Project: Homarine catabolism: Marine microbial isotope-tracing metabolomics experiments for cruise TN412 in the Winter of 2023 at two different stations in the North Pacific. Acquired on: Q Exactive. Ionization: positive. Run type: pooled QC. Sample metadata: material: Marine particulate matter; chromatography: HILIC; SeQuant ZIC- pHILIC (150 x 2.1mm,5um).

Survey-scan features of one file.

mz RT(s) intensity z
436.342 109 5.5e4 -
384.403 109 4.7e4 -
169.123 109 4.4e4 -
364.248 109 3.8e4 -
98.985 109 3.3e4 -
171.138 110 1.2e5 -
279.170 110 9.9e4 -
342.228 110 8.6e4 -
291.121 110 5.8e4 -
520.355 110 3.4e4 -
312.202 111 2.4e5 -
289.126 111 2.2e5 -
93.070 111 1.8e5 -
117.055 111 1.2e5 -
327.201 111 8.5e4 -
215.176 111 5.6e4 -
285.201 111 4.6e4 -
769.812 111 3.7e4 -
152.047 111 3.7e4 -
106.066 111 3.4e4 -
112.200 111 3.2e4 -
276.181 111 3.2e4 -
177.055 111 3.0e4 -
314.196 112 9.6e4 -
107.086 112 5.5e4 -
329.280 112 3.2e4 -
468.244 112 3.0e4 -
65.027 113 3.3e4 -
328.233 114 6.0e4 -
293.909 114 5.0e4 -
142.123 114 4.5e4 -
147.959 114 3.6e4 -
376.197 114 3.6e4 -
245.186 115 1.4e5 -
271.238 115 5.8e4 -
402.016 115 5.0e4 -
283.175 116 2.3e5 -
128.107 116 7.2e4 -
102.034 116 4.8e4 -
73.533 116 4.1e4 -
143.107 116 4.0e4 -
77.039 116 3.8e4 -
127.087 116 3.8e4 -
109.065 116 3.6e4 -
209.139 116 3.5e4 -
332.869 116 3.4e4 -
144.102 116 3.1e4 -
112.025 116 3.0e4 -
305.157 116 5.0e4 -
300.181 116 4.5e4 -
122.970 116 4.3e4 -
283.103 116 3.8e4 -
217.089 116 3.6e4 -
277.105 116 3.5e4 -
85.077 117 3.0e5 -
103.087 117 1.3e5 -
266.173 117 1.1e5 -
343.296 117 6.0e4 -
221.672 117 4.4e4 -
103.051 117 3.6e4 -
208.170 117 3.3e4 -
252.991 118 7.0e4 -
292.983 118 5.8e4 -
82.066 118 5.5e4 -
248.222 118 4.8e4 -
758.823 118 3.7e4 -
215.164 118 3.1e4 -
167.107 119 6.6e4 -
304.248 119 6.1e4 -
159.031 119 3.3e4 -
223.097 119 3.0e4 -
180.102 120 1.1e5 -
75.056 120 9.7e4 -
272.186 120 4.1e4 -
248.186 120 3.9e4 -
116.071 120 3.8e4 -
247.210 120 3.3e4 -
97.077 121 3.1e5 -
140.082 121 3.0e5 -
256.176 121 2.6e5 -
110.072 121 2.3e5 -
102.067 121 1.9e5 -
84.056 121 1.5e5 -
122.071 121 1.5e5 -
89.072 121 1.2e5 -
113.071 121 1.2e5 -
117.066 121 9.9e4 -
138.066 121 6.3e4 -
105.070 121 3.5e4 -
149.117 121 3.3e4 -
261.131 122 1.3e5 -
284.207 122 7.9e4 -
760.792 122 3.3e4 -
141.113 122 3.0e4 -
246.207 123 2.0e5 -
112.051 123 4.9e4 -
178.087 123 3.5e4 -
89.060 124 9.6e4 -
135.102 125 2.9e5 -
152.128 125 2.5e5 -
